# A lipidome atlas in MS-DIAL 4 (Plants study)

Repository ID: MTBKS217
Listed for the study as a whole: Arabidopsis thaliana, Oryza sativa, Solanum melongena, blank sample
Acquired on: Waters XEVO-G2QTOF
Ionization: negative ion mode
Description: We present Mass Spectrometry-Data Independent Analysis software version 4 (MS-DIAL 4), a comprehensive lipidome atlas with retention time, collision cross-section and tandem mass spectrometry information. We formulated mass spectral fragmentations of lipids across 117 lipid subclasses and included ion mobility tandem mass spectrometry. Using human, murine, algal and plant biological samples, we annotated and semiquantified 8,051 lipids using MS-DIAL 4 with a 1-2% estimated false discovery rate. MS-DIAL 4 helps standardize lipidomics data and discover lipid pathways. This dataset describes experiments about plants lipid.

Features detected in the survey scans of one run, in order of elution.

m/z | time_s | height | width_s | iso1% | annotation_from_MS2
918.642 | 251 | 9.2e2 | 6 | - |
773.538 | 251 | 8.1e2 | 4 | - |
1467.048 | 252 | 4.6e3 | 5 | 89 |
821.550 | 252 | 2.7e3 | 5 | 49 |
814.534 | 252 | 2.6e3 | 5 | - |
787.515 | 252 | 2.5e3 | 5 | 45 |
911.524 | 252 | 1.6e3 | 5 | 78 |
714.510 | 253 | 1.1e5 | 5 | 48 |
1430.021 | 253 | 7.4e3 | 5 | 92 |
823.560 | 255 | 1.2e4 | 7 | 51 |
747.520 | 255 | 7.1e3 | 9 | 44 | PG 34:1, C40H77O10P [M-H]-
1494.078 | 255 | 1.7e3 | 6 | 58 |
937.539 | 255 | 1.7e3 | 7 | - |
987.630 | 256 | 7.8e3 | 6 | 60 |
813.534 | 256 | 2.5e3 | 7 | - |
687.502 | 256 | 9.9e2 | 9 | - |
842.584 | 258 | 8.4e2 | 15 | - |
828.577 | 259 | 2.0e4 | 9 | 47 |
845.566 | 259 | 8.6e2 | 6 | - |
963.627 | 260 | 2.7e4 | 6 | 54 |
749.537 | 260 | 2.1e4 | 4 | - | PG 34:0, C40H79O10P [M-H]-
980.621 | 260 | 3.4e3 | 6 | - |
954.601 | 260 | 3.4e3 | 6 | - |
100.934 | 260 | 2.5e3 | 13 | - |
818.553 | 260 | 2.3e3 | 6 | 59 |
176.844 | 260 | 1.8e3 | 13 | - |
968.514 | 260 | 1.2e3 | 6 | - |
778.563 | 260 | 1.0e3 | 10 | - |
740.525 | 262 | 2.1e4 | 7 | 48 | PE 36:3, C41H76NO8P [M-H]-
746.573 | 262 | 1.5e4 | 4 | - |
751.541 | 262 | 3.3e3 | 4 | - |
158.976 | 262 | 2.9e3 | 10 | 12 |
178.843 | 262 | 2.9e3 | 13 | - |
855.596 | 262 | 9.7e2 | 7 | - |
772.589 | 263 | 1.4e4 | 6 | 51 |
766.538 | 263 | 1.9e3 | 6 | - |
817.557 | 263 | 1.9e3 | 9 | - |
782.537 | 263 | 1.7e3 | 5 | 48 |
794.547 | 263 | 1.1e3 | 6 | - |
180.840 | 263 | 9.9e2 | 26 | - |
1500.096 | 263 | 7.5e2 | 7 | 81 |
443.356 | 265 | 5.5e3 | 5 | - |
728.526 | 265 | 2.6e3 | 6 | 49 |
799.559 | 266 | 2.2e4 | 5 | 49 |
804.579 | 266 | 1.2e4 | 6 | 46 |
789.532 | 266 | 4.5e3 | 5 | 48 |
913.537 | 266 | 3.5e3 | 5 | 56 |
833.618 | 266 | 1.1e3 | 6 | - |
989.646 | 268 | 1.5e3 | 5 | - |
1001.530 | 268 | 1.1e3 | 5 | - |
968.514 | 269 | 5.9e3 | 10 | 64 |
941.486 | 269 | 2.4e3 | 10 | 72 |
716.526 | 269 | 2.2e3 | 9 | 51 |
931.489 | 269 | 7.2e2 | 5 | - |
951.516 | 271 | 4.6e5 | 5 | 73 |
965.530 | 271 | 1.2e4 | 5 | 74 |
990.539 | 271 | 2.6e3 | 9 | 92 |
1095.390 | 271 | 1.0e3 | 7 | - |
1020.515 | 272 | 1.1e3 | 9 | - |
995.521 | 272 | 9.2e2 | 5 | - |
1002.544 | 272 | 8.6e2 | 5 | - |
197.807 | 272 | 7.5e2 | 10 | - |
1065.492 | 273 | 1.0e4 | 8 | - |
1067.496 | 273 | 5.9e3 | 9 | 55 |
989.541 | 273 | 2.2e3 | 10 | - |
830.594 | 275 | 1.2e4 | 6 | 54 | PC 36:2, C44H84NO8P [M+HCOO]-
487.383 | 275 | 2.0e3 | 5 | - |
802.564 | 275 | 7.3e2 | 7 | - |
825.576 | 276 | 3.5e3 | 5 | 59 |
1012.539 | 277 | 1.8e3 | 6 | 60 |
946.689 | 277 | 1.2e3 | 8 | 47 |
815.548 | 277 | 9.7e2 | 6 | - |
742.541 | 278 | 2.3e4 | 5 | 51 |
1011.536 | 278 | 1.5e3 | 11 | - |
1486.092 | 278 | 9.8e2 | 4 | 109 |
745.553 | 278 | 7.7e2 | 3 | - |
965.644 | 280 | 5.8e3 | 4 | 52 |
862.621 | 280 | 1.7e3 | 4 | 48 |
955.610 | 280 | 1.4e3 | 4 | - |
889.640 | 280 | 1.0e3 | 4 | - |
956.628 | 280 | 7.9e2 | 3 | - |
851.595 | 280 | 7.4e2 | 4 | 63 |
872.651 | 280 | 2.9e3 | 6 | 52 |
768.550 | 280 | 1.6e3 | 5 | - |
505.427 | 281 | 1.3e3 | 4 | - |
769.567 | 281 | 7.3e2 | 3 | - |
933.501 | 281 | 1.2e3 | 5 | - |
1012.549 | 281 | 8.7e2 | 4 | - |
853.539 | 282 | 1.1e3 | 3 | - |
801.575 | 283 | 1.3e4 | 4 | 52 |
367.359 | 283 | 3.5e3 | 5 | - |
791.545 | 283 | 2.9e3 | 4 | 61 |
915.553 | 283 | 2.7e3 | 4 | 52 |
818.565 | 283 | 2.4e3 | 3 | 46 |
1273.884 | 285 | 1.3e3 | 4 | - |
951.515 | 286 | 6.4e4 | 5 | 77 |
1065.494 | 286 | 8.3e3 | 6 | 88 |
989.542 | 286 | 2.3e3 | 5 | 85 |
941.487 | 286 | 2.1e3 | 6 | 71 |
1001.539 | 286 | 7.6e2 | 6 | 90 |
993.520 | 286 | 7.4e2 | 7 | 31 |
968.507 | 287 | 3.4e3 | 6 | 96 |
965.530 | 287 | 1.5e3 | 5 | 90 |
800.619 | 287 | 1.3e3 | 5 | - |
1019.513 | 287 | 1.0e3 | 8 | 81 |
1004.496 | 287 | 8.5e2 | 7 | - |
774.603 | 288 | 9.6e3 | 5 | 44 |
769.562 | 289 | 9.0e2 | 6 | - |
912.609 | 290 | 1.4e3 | 4 | - |
860.648 | 291 | 2.4e4 | 6 | 50 | C47H90NO12-
850.615 | 291 | 5.2e3 | 8 | 53 |
975.631 | 291 | 3.2e3 | 6 | 51 |
929.652 | 291 | 1.1e3 | 9 | - |
815.646 | 291 | 1.1e3 | 6 | - |
832.611 | 291 | 1.0e3 | 7 | 66 |
886.665 | 293 | 6.4e4 | 7 | 56 | C49H92NO12-
1000.641 | 293 | 1.6e4 | 7 | 68 |
903.655 | 293 | 1.3e4 | 7 | 52 |
876.635 | 293 | 9.6e3 | 8 | 73 |
840.660 | 293 | 6.6e3 | 8 | - |
925.690 | 293 | 3.7e3 | 8 | - |
997.522 | 293 | 2.6e3 | 8 | 90 |
954.653 | 293 | 2.2e3 | 5 | - |
900.681 | 293 | 2.1e3 | 8 | - |
471.385 | 295 | 1.5e4 | 7 | 35 |
938.636 | 295 | 1.9e3 | 10 | - |
776.619 | 297 | 2.1e3 | 8 | 39 |
507.443 | 297 | 4.7e3 | 5 | 30 |
935.520 | 298 | 9.4e3 | 6 | 90 |
450.351 | 299 | 1.3e3 | 6 | - |
1049.499 | 299 | 1.2e3 | 6 | 85 |
974.707 | 299 | 9.7e2 | 5 | - |
844.649 | 300 | 7.8e2 | 3 | - |
788.612 | 300 | 1.3e3 | 4 | - |
870.665 | 300 | 1.2e3 | 4 | 47 |
860.634 | 300 | 8.2e2 | 4 | 50 |
912.667 | 300 | 7.6e2 | 5 | - |
158.976 | 301 | 3.3e3 | 27 | - |
693.441 | 301 | 9.6e2 | 6 | - |
594.437 | 301 | 8.1e2 | 5 | - |
808.585 | 302 | 1.7e3 | 4 | - |
489.467 | 302 | 1.1e3 | 4 | 30 |
996.709 | 302 | 1.0e3 | 3 | - |
531.444 | 302 | 7.6e3 | 4 | 44 |
461.401 | 303 | 4.3e3 | 4 | 29 |
691.426 | 303 | 2.5e3 | 4 | 56 |
809.591 | 304 | 8.9e2 | 5 | 48 |
972.542 | 304 | 7.9e2 | 2 | - |
770.572 | 304 | 5.4e3 | 4 | 51 |
1066.595 | 305 | 9.3e2 | 3 | - |
864.638 | 305 | 1.5e3 | 3 | 61 |
1014.651 | 305 | 1.1e3 | 2 | 71 |
796.583 | 305 | 8.1e2 | 4 | - |
900.680 | 305 | 4.1e3 | 4 | 55 |
953.530 | 305 | 3.1e3 | 6 | 68 |
100.933 | 305 | 3.1e3 | 26 | - |
874.664 | 305 | 3.0e3 | 4 | 51 |
890.654 | 305 | 2.1e3 | 4 | - |
891.655 | 305 | 2.0e3 | 4 | - |
771.573 | 305 | 1.8e3 | 2 | 31 |
760.623 | 305 | 1.3e3 | 4 | - |
917.669 | 305 | 1.3e3 | 4 | - |
988.643 | 306 | 1.0e3 | 4 | - |
866.639 | 306 | 1.1e3 | 2 | - |
892.653 | 306 | 1.4e3 | 4 | - |
109.041 | 306 | 1.5e3 | 42 | - |
952.517 | 307 | 1.8e3 | 1 | - |
972.529 | 308 | 1.4e3 | 9 | - |
986.514 | 308 | 9.8e2 | 2 | - |
1084.501 | 308 | 7.6e2 | 9 | - |
969.526 | 308 | 5.3e3 | 10 | 76 |
803.608 | 309 | 7.8e2 | 3 | - |
1023.685 | 310 | 1.1e3 | 3 | 69 |
533.459 | 310 | 1.5e4 | 4 | 39 |
693.442 | 310 | 4.8e3 | 4 | 67 |
596.454 | 310 | 2.3e3 | 4 | 47 |
870.664 | 311 | 2.3e3 | 4 | 37 |
860.644 | 311 | 1.1e3 | 4 | 62 |
883.537 | 311 | 3.0e3 | 3 | 77 |
802.634 | 312 | 1.6e3 | 3 | 69 |
1085.489 | 312 | 9.4e2 | 6 | - |
698.592 | 313 | 1.5e3 | 6 | - |
988.558 | 313 | 1.1e3 | 11 | - |
257.819 | 313 | 7.5e2 | 6 | - |
954.528 | 314 | 5.1e3 | 12 | - |
936.520 | 314 | 1.2e3 | 6 | - |
951.548 | 316 | 1.9e4 | 7 | 81 |
938.689 | 316 | 1.2e4 | 6 | - |
1287.923 | 316 | 5.4e3 | 6 | 112 |
938.893 | 316 | 4.9e3 | 6 | - |
927.505 | 316 | 2.9e3 | 10 | 78 |
989.502 | 316 | 2.0e3 | 8 | 54 |
724.611 | 316 | 1.7e3 | 7 | - |
796.590 | 316 | 8.3e2 | 10 | - |
197.810 | 316 | 7.1e2 | 10 | - |
937.533 | 317 | 7.0e5 | 7 | 74 |
938.795 | 317 | 2.7e3 | 9 | - |
981.526 | 317 | 1.6e3 | 9 | - |
1037.463 | 317 | 8.7e2 | 11 | - |
983.538 | 317 | 8.7e2 | 14 | - |
955.526 | 318 | 3.3e3 | 13 | 66 |
940.684 | 318 | 1.5e3 | 10 | - |
1081.407 | 318 | 1.1e3 | 10 | - |
1055.519 | 318 | 9.5e2 | 12 | - |
1003.552 | 318 | 8.4e2 | 8 | - |
1051.511 | 320 | 1.0e4 | 12 | 100 |
976.559 | 320 | 2.4e3 | 11 | 80 |
843.673 | 320 | 7.7e2 | 6 | - |
888.680 | 322 | 1.5e4 | 7 | 57 | C49H94NO12-
1002.658 | 322 | 3.4e3 | 6 | - |
914.696 | 322 | 3.2e3 | 7 | 63 |
905.668 | 322 | 2.8e3 | 6 | 62 |
975.566 | 322 | 2.4e3 | 12 | - |
1029.683 | 322 | 8.4e2 | 5 | - |
878.648 | 323 | 3.3e3 | 6 | - |
998.557 | 324 | 3.8e3 | 5 | 58 |
879.645 | 324 | 3.0e3 | 5 | 73 |
997.554 | 325 | 3.9e3 | 5 | - |
536.476 | 325 | 2.2e3 | 6 | 19 |
547.477 | 325 | 1.1e3 | 4 | 31 |
535.474 | 327 | 5.9e3 | 5 | - |
872.683 | 327 | 1.8e3 | 5 | - |
862.655 | 327 | 1.2e3 | 4 | - |
726.623 | 327 | 1.3e3 | 5 | 64 |
467.445 | 327 | 8.4e2 | 4 | - |
840.607 | 327 | 1.1e3 | 3 | 64 |
873.691 | 327 | 1.0e3 | 4 | - |
716.598 | 327 | 8.3e2 | 3 | - |
180.841 | 328 | 9.0e2 | 14 | - |
870.617 | 328 | 8.4e2 | 7 | - |
695.465 | 328 | 8.4e2 | 8 | 40 |
467.452 | 328 | 8.1e2 | 2 | - |
682.602 | 328 | 1.5e3 | 3 | 53 |
699.589 | 328 | 8.3e2 | 5 | - |
826.585 | 328 | 7.5e2 | 4 | - |
712.611 | 328 | 1.1e3 | 3 | - |
801.594 | 329 | 1.9e3 | 4 | 75 |
828.608 | 329 | 1.2e3 | 5 | - |
974.719 | 329 | 1.2e3 | 5 | 72 |
765.621 | 329 | 2.7e3 | 4 | 50 |
811.625 | 330 | 8.6e3 | 5 | 59 |
708.612 | 330 | 1.5e3 | 4 | 51 |
810.597 | 330 | 1.2e3 | 4 | - |
822.597 | 330 | 7.8e2 | 6 | 41 |
1000.735 | 331 | 7.3e2 | 5 | - |
1042.691 | 331 | 1.1e3 | 4 | - |
1041.682 | 331 | 9.9e2 | 3 | - |
719.460 | 331 | 8.0e2 | 9 | 62 |
559.474 | 332 | 6.1e3 | 4 | 43 | C36H63O4-
1051.709 | 332 | 4.9e3 | 4 | 68 |
824.618 | 332 | 4.5e3 | 5 | 60 |
867.629 | 332 | 1.4e3 | 5 | - |
491.485 | 332 | 7.5e2 | 5 | - |
798.603 | 332 | 8.9e3 | 5 | 48 | C45H86NO8P [M-H]-
489.432 | 334 | 5.0e4 | 6 | 37 | C32H57O3-
649.416 | 334 | 3.4e3 | 6 | 54 |
902.692 | 334 | 1.8e3 | 5 | - |
552.428 | 334 | 1.8e3 | 4 | 47 |
903.707 | 334 | 1.2e3 | 6 | - |
928.702 | 334 | 8.6e2 | 6 | - |
927.507 | 335 | 2.0e3 | 8 | 83 |
1381.972 | 335 | 1.4e3 | 5 | 97 |
930.513 | 335 | 1.0e3 | 8 | - |
987.561 | 335 | 9.6e2 | 8 | 67 |
180.841 | 335 | 9.1e2 | 10 | - |
937.533 | 336 | 6.5e4 | 6 | 77 |
1051.511 | 336 | 6.3e3 | 7 | 87 |
954.524 | 336 | 4.1e3 | 7 | 40 |
976.560 | 336 | 2.9e3 | 5 | - |
975.560 | 336 | 1.7e3 | 7 | - |
951.546 | 336 | 1.5e3 | 6 | 87 |
531.441 | 337 | 4.5e3 | 6 | 27 |
1005.523 | 337 | 1.5e3 | 7 | 74 |
692.428 | 337 | 9.9e2 | 4 | - |
989.501 | 337 | 9.4e2 | 10 | 78 |
1005.712 | 339 | 1.4e3 | 7 | 88 |
557.458 | 339 | 2.0e3 | 7 | - |
684.611 | 339 | 9.0e2 | 4 | - |
561.489 | 341 | 1.9e4 | 5 | 44 |
721.471 | 341 | 5.1e3 | 4 | 52 |
624.484 | 341 | 2.5e3 | 5 | 38 |
710.629 | 341 | 1.0e3 | 5 | - |
645.520 | 341 | 8.2e2 | 5 | 67 |
871.621 | 342 | 2.6e3 | 5 | 50 |
898.642 | 342 | 1.2e3 | 6 | 60 |
881.651 | 343 | 1.3e4 | 6 | 62 |
726.625 | 344 | 1.3e4 | 4 | 55 | C43H84NO7-
840.602 | 344 | 6.8e3 | 6 | 60 |
716.596 | 344 | 6.1e3 | 5 | 37 |
743.616 | 344 | 5.6e3 | 5 | 49 |
752.642 | 344 | 1.3e3 | 5 | 72 |
680.620 | 344 | 1.2e3 | 4 | - |
765.644 | 344 | 1.2e3 | 4 | - |
764.653 | 344 | 1.2e3 | 5 | - |
778.590 | 344 | 9.8e2 | 4 | - |
824.620 | 345 | 5.3e3 | 8 | 56 |
866.624 | 345 | 1.4e3 | 7 | - |
769.634 | 345 | 8.8e2 | 4 | 62 |
976.728 | 345 | 7.9e2 | 7 | - |
812.623 | 347 | 1.2e3 | 5 | - |
870.698 | 348 | 2.2e3 | 4 | 40 |
932.706 | 348 | 7.7e2 | 5 | - |
916.709 | 349 | 1.7e4 | 5 | 61 | C51H98NO12-
423.421 | 349 | 1.2e4 | 6 | 32 |
906.682 | 349 | 7.9e3 | 5 | 56 |
933.700 | 349 | 5.0e3 | 5 | 66 |
1030.686 | 349 | 3.7e3 | 5 | 94 |
942.727 | 349 | 2.2e3 | 6 | 53 |
968.679 | 349 | 1.8e3 | 5 | - |
969.671 | 349 | 1.5e3 | 5 | - |
984.702 | 349 | 1.2e3 | 6 | 48 |
1295.131 | 349 | 1.1e3 | 4 | 91 |
955.728 | 349 | 8.4e2 | 5 | 79 |
469.429 | 349 | 8.3e2 | 5 | - |
960.716 | 349 | 7.9e2 | 7 | - |
663.437 | 350 | 7.9e2 | 4 | 45 |
503.448 | 351 | 4.9e3 | 4 | 44 |
959.717 | 351 | 8.0e2 | 6 | - |
869.652 | 351 | 2.7e3 | 5 | - |
180.841 | 351 | 8.5e2 | 16 | - |
100.934 | 352 | 3.1e3 | 43 | - |
557.459 | 352 | 1.3e3 | 5 | - |
1008.737 | 352 | 1.8e3 | 4 | 38 |
495.477 | 352 | 1.1e3 | 3 | - |
545.457 | 352 | 1.0e3 | 3 | - |
1080.743 | 353 | 2.7e3 | 4 | - |
495.482 | 353 | 9.2e2 | 5 | 32 |
1007.732 | 353 | 2.1e3 | 5 | - |
1079.740 | 353 | 4.3e3 | 4 | - |
1081.745 | 354 | 1.3e3 | 4 | 45 |
1069.712 | 354 | 1.3e3 | 4 | 65 |
917.703 | 354 | 8.8e2 | 4 | - |
859.650 | 354 | 9.7e2 | 2 | - |
583.476 | 354 | 8.1e2 | 4 | - |
571.474 | 354 | 7.8e2 | 4 | 42 |
843.634 | 355 | 1.1e3 | 5 | - |
842.618 | 355 | 1.2e3 | 4 | - |
718.613 | 355 | 1.2e3 | 4 | 46 |
843.618 | 355 | 1.1e3 | 4 | - |
857.652 | 355 | 6.3e3 | 5 | 66 |
563.505 | 355 | 2.4e3 | 5 | 53 |
847.623 | 355 | 1.4e3 | 6 | 62 |
745.630 | 355 | 9.3e2 | 4 | 59 |
158.976 | 356 | 3.2e3 | 44 | - |
728.638 | 356 | 2.0e3 | 4 | - |
900.710 | 356 | 1.4e3 | 4 | 60 |
531.481 | 356 | 7.4e2 | 3 | - |
575.503 | 357 | 1.1e3 | 4 | - |
848.619 | 357 | 1.0e3 | 3 | 54 |
527.445 | 357 | 1.1e3 | 5 | 36 |
937.530 | 358 | 8.6e2 | 8 | - |
710.629 | 358 | 6.4e3 | 4 | - |
824.608 | 358 | 3.2e3 | 6 | 66 |
727.620 | 358 | 2.5e3 | 5 | - |
700.603 | 359 | 2.1e3 | 5 | 51 |
740.642 | 359 | 1.0e3 | 6 | 56 |
736.643 | 359 | 1.0e3 | 4 | 61 |
711.635 | 360 | 3.5e3 | 4 | 28 |
730.611 | 360 | 7.8e2 | 6 | - |
900.653 | 360 | 1.2e3 | 6 | 43 |
883.665 | 361 | 1.1e4 | 6 | 66 |
873.635 | 361 | 2.1e3 | 7 | 60 |
826.631 | 362 | 1.3e4 | 6 | 55 | PE 42:2, C47H90NO8P [M-H]-
1029.721 | 362 | 1.3e3 | 4 | 59 |
601.488 | 362 | 7.6e2 | 7 | - |
920.691 | 363 | 1.4e3 | 5 | 60 |
588.508 | 363 | 8.8e2 | 7 | - |
845.649 | 364 | 5.0e3 | 5 | 53 |
615.498 | 364 | 3.0e3 | 5 | 44 |
931.732 | 364 | 1.1e3 | 5 | 44 |
589.481 | 364 | 7.2e2 | 6 | - |
677.444 | 365 | 4.6e3 | 5 | 42 |
983.729 | 365 | 1.6e3 | 5 | 64 |
765.605 | 365 | 9.9e2 | 6 | - |
517.463 | 365 | 7.3e4 | 5 | 42 | C34H61O3-
580.457 | 365 | 2.7e3 | 5 | 55 |
543.479 | 365 | 1.2e3 | 10 | - |
553.439 | 365 | 1.0e3 | 7 | 22 |
437.437 | 365 | 9.8e2 | 7 | - |
869.558 | 367 | 2.2e4 | 6 | 62 |
559.473 | 368 | 1.3e4 | 7 | 44 | C36H63O4-
585.488 | 368 | 6.0e3 | 9 | 49 |
712.644 | 370 | 1.5e3 | 6 | 54 |
1081.764 | 370 | 7.7e2 | 6 | 65 |
938.541 | 370 | 7.5e2 | 8 | - |
589.520 | 372 | 6.8e3 | 6 | 38 |
764.614 | 373 | 2.0e3 | 7 | 51 |
749.504 | 373 | 1.2e3 | 5 | 46 |
724.646 | 374 | 1.0e3 | 5 | 54 |
873.678 | 374 | 7.2e2 | 4 | - |
859.666 | 374 | 2.6e4 | 6 | 55 |
849.637 | 374 | 2.8e3 | 7 | - |
754.655 | 375 | 4.1e3 | 5 | 58 |
868.633 | 375 | 2.4e3 | 6 | 72 |
851.637 | 375 | 1.5e3 | 6 | - |
744.628 | 376 | 2.0e3 | 5 | 49 |
850.639 | 376 | 1.6e3 | 6 | - |
876.655 | 376 | 1.5e3 | 7 | 67 |
852.650 | 376 | 9.0e2 | 8 | - |
771.646 | 377 | 1.9e3 | 6 | 55 |
